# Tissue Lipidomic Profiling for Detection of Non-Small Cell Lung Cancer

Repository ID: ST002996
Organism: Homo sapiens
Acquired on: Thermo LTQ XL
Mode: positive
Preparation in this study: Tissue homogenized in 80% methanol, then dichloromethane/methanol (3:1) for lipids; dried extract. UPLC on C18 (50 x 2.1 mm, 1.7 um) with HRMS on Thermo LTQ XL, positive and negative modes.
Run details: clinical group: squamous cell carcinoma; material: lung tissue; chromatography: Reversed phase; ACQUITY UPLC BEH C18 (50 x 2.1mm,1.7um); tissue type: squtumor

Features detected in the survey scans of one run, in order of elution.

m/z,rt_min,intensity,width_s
199.9906,0.50,1.0e6,7
310.9128,0.50,9.8e5,7
260.1856,0.50,9.5e5,10
176.0084,0.50,9.4e5,9
150.0137,0.50,9.3e5,10
178.0240,0.50,9.0e5,10
283.1747,0.50,9.0e5,13
516.2955,0.50,8.9e5,9
244.0791,0.50,8.9e5,9
432.2798,0.50,8.5e5,18
189.1233,0.50,8.2e5,14
313.1545,0.50,7.9e5,8
671.3237,0.50,7.2e5,7
203.1398,0.50,7.1e5,9
193.9826,0.50,6.9e5,10
210.8935,0.50,6.5e5,8
140.0681,0.53,8.0e6,15
296.0658,0.53,7.1e6,14
150.0583,0.53,7.0e6,11
120.0657,0.53,4.9e6,19
166.9506,0.53,4.7e6,8
233.0784,0.53,4.5e6,12
241.9978,0.53,3.9e6,8
150.9767,0.53,3.9e6,8
223.9720,0.53,3.7e6,12
293.1604,0.53,3.5e6,11
331.1166,0.53,3.2e6,7
192.0396,0.53,2.8e6,10
261.9280,0.53,2.5e6,7
208.0135,0.53,2.2e6,8
180.0033,0.53,2.2e6,9
163.9777,0.53,2.1e6,12
235.1803,0.53,2.0e6,18
138.0428,0.53,1.9e6,12
195.9772,0.53,1.7e6,8
181.9615,0.53,1.5e6,10
257.1469,0.53,1.5e6,12
262.2376,0.53,1.5e6,12
257.9928,0.53,1.4e6,8
247.2016,0.53,1.2e6,10
225.9703,0.53,1.1e6,7
260.0530,0.53,1.1e6,12
379.1362,0.53,1.1e6,7
206.8858,0.53,1.1e6,8
178.0586,0.53,1.1e6,15
184.0944,0.53,1.0e6,10
258.8992,0.53,9.7e5,8
188.0351,0.53,9.0e5,10
169.0583,0.53,9.0e5,12
192.0655,0.53,8.8e5,7
207.0506,0.53,8.4e5,7
262.1647,0.53,8.0e5,12
124.9228,0.53,6.9e5,7
189.0523,0.53,6.6e5,8
179.1178,0.53,5.4e5,14
205.0969,0.56,4.9e6,14
100.0761,0.56,4.4e6,16
200.0682,0.56,3.9e6,10
222.0291,0.56,3.7e6,19
136.0757,0.56,3.6e6,18
114.0664,0.56,3.6e6,34
218.2114,0.56,3.2e6,12
289.1408,0.56,2.8e6,13
134.0270,0.56,2.7e6,14
146.1175,0.56,2.7e6,21
162.0760,0.56,2.5e6,18
105.1044,0.56,2.3e6,14
133.0318,0.56,2.2e6,14
152.0221,0.56,2.2e6,10
236.0794,0.56,2.1e6,14
213.0747,0.56,2.1e6,16
273.1670,0.56,2.0e6,11
206.0552,0.56,2.0e6,19
331.2089,0.56,1.7e6,7
285.0998,0.56,1.6e6,10
182.0578,0.56,1.5e6,10
209.0920,0.56,1.4e6,14
104.1126,0.56,1.3e6,16
180.1019,0.56,1.0e6,20
163.1118,0.56,9.9e5,17
209.9962,0.56,9.7e5,10
129.1023,0.56,9.3e5,21
123.0443,0.56,8.4e5,9
183.0845,0.56,7.4e5,12
104.1107,0.60,4.4e6,11
811.3075,0.60,3.6e6,7
518.2746,0.60,3.0e6,9
392.1399,0.60,2.0e6,11
241.0309,0.60,1.7e6,28
241.1059,0.60,1.5e6,14
229.1546,0.60,1.5e6,14
239.1489,0.60,1.2e6,12
146.0600,0.60,1.1e6,30
348.1936,0.60,1.1e6,12
120.1021,0.60,9.7e5,14
388.2538,0.60,9.3e5,16
305.1361,0.60,8.2e5,8
475.2802,0.60,7.7e5,14
290.2110,0.60,7.6e5,7
476.3063,0.60,7.6e5,16
288.2168,0.60,6.8e5,11
150.0913,0.60,6.7e5,9
119.0493,0.60,5.9e5,14
247.1441,0.60,5.6e5,7
409.1620,0.62,7.5e6,11
246.2427,0.62,5.2e6,12
267.1226,0.62,4.1e6,10
502.2431,0.62,2.8e6,7
104.1113,0.62,2.5e6,11
105.0700,0.62,2.5e6,9
476.2638,0.62,2.3e6,7
121.0649,0.62,2.0e6,14
444.3081,0.62,2.0e6,9
448.2327,0.62,1.9e6,10
266.1516,0.62,1.8e6,11
532.2902,0.62,1.8e6,9
504.2587,0.62,1.7e6,12
281.1020,0.62,1.7e6,7
417.2779,0.62,1.6e6,14
368.2196,0.62,1.6e6,12
102.0554,0.62,1.5e6,17
195.1226,0.62,1.4e6,15
369.1695,0.62,1.3e6,10
104.0792,0.62,1.1e6,12
384.3626,0.62,1.1e6,7
200.1644,0.62,8.8e5,28
144.0808,0.62,8.6e5,21
250.1778,0.62,8.1e5,7
214.1800,0.62,7.3e5,10
132.0805,0.62,6.7e5,13
170.1175,0.62,5.9e5,12
356.2558,0.65,7.8e6,10
839.3398,0.65,6.5e6,10
867.3708,0.65,5.7e6,8
119.0854,0.65,5.1e6,10
130.0863,0.65,5.0e6,24
400.2821,0.65,4.9e6,10
281.1382,0.65,4.8e6,10
104.1092,0.65,4.1e6,9
385.3593,0.65,4.0e6,10
158.1539,0.65,3.9e6,12
546.3055,0.65,3.5e6,9
192.1381,0.65,3.4e6,12
530.2749,0.65,3.3e6,10
228.1957,0.65,3.1e6,12
340.2819,0.65,3.1e6,12
135.0803,0.65,3.0e6,10
406.3523,0.65,1.9e6,10
274.1529,0.65,1.6e6,7
366.2040,0.65,1.5e6,10
136.0215,0.65,1.4e6,25
274.2496,0.65,1.3e6,10
310.2372,0.65,1.0e6,8
186.2216,0.65,9.8e5,18
309.2268,0.65,9.8e5,12
300.2019,0.65,7.8e5,21
352.2245,0.68,7.6e6,12
286.3102,0.68,5.8e6,11
147.1127,0.68,5.3e6,28
540.3065,0.68,4.8e6,9
246.1520,0.68,3.9e6,10
304.2995,0.68,3.8e6,9
446.2532,0.68,2.4e6,12
290.2685,0.68,2.3e6,16
474.2842,0.68,2.3e6,11
644.4513,0.68,2.3e6,7
475.3289,0.68,1.7e6,9
244.2634,0.68,1.7e6,9
498.2597,0.68,1.4e6,10
295.1174,0.68,1.2e6,9
134.0448,0.68,9.3e5,21
288.2403,0.68,7.3e5,21
357.2492,0.68,6.2e5,12
350.2089,0.72,6.7e6,12
171.1490,0.72,6.6e6,15
256.2632,0.72,5.5e6,13
294.2426,0.72,4.8e6,13
301.2848,0.72,4.8e6,9
316.2843,0.72,4.7e6,13
109.0763,0.72,2.9e6,13
473.2646,0.72,2.5e6,11
503.3111,0.72,2.4e6,11
344.2795,0.72,2.3e6,12
354.2402,0.72,2.1e6,7
388.3053,0.72,2.0e6,13
288.2890,0.72,2.0e6,9
312.2531,0.72,1.8e6,13
445.2327,0.72,1.5e6,11
500.2997,0.72,1.4e6,11
343.2954,0.72,1.4e6,14
368.2792,0.72,1.3e6,10
274.1470,0.72,1.2e6,12
394.2945,0.72,1.0e6,9
170.0923,0.72,1.0e6,18
170.0963,0.72,1.0e6,9
412.3205,0.72,9.8e5,7
292.2266,0.72,8.2e5,21
254.2476,0.73,6.9e6,11
294.2061,0.73,5.1e6,7
390.3574,0.73,4.5e6,9
